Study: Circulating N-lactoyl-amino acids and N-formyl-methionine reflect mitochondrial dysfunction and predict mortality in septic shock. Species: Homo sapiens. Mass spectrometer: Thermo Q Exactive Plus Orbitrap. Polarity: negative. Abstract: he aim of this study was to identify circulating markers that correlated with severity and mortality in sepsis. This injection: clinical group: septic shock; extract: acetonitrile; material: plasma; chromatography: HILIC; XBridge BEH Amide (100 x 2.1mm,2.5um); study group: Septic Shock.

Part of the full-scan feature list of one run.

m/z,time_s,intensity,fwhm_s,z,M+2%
142.087,269,3.4e4,18,-,-
237.077,269,3.2e4,7,-,-
116.973,271,3.7e5,12,-,-
133.051,271,1.9e5,6,-,-
181.010,271,1.2e5,12,-,-
304.044,271,9.6e4,6,-,-
246.981,271,5.9e4,10,-,-
156.965,271,5.4e4,10,-,-
339.964,271,4.9e4,5,-,-
76.959,271,4.5e4,13,-,-
275.071,271,3.8e4,5,-,-
222.937,271,3.6e4,8,-,-
132.921,271,3.6e4,10,-,-
99.958,271,3.0e4,11,-,-
283.079,272,3.8e5,7,1,-
260.024,272,3.8e5,10,-,-
116.929,272,3.2e5,13,-,-
137.036,272,2.5e5,7,-,-
282.006,272,1.8e5,6,-,-
119.947,272,1.5e5,10,-,-
201.027,272,1.5e5,13,-,-
146.966,272,1.3e5,10,-,-
215.129,272,1.2e5,11,-,-
118.970,272,1.2e5,12,-,-
233.057,272,1.1e5,10,-,-
115.015,272,9.7e4,15,-,-
152.884,272,9.7e4,11,-,-
158.021,272,8.9e4,13,-,-
252.089,272,8.5e4,5,-,-
249.079,272,7.6e4,6,-,-
255.035,272,7.6e4,12,-,-
211.083,272,7.5e4,7,-,-
220.083,272,6.5e4,11,-,-
121.944,272,6.0e4,8,-,-
157.037,272,5.7e4,13,-,-
264.086,272,5.6e4,6,-,-
202.030,272,4.3e4,6,-,-
108.902,272,4.0e4,11,-,-
117.929,272,3.9e4,10,-,-
200.986,272,3.6e4,13,-,-
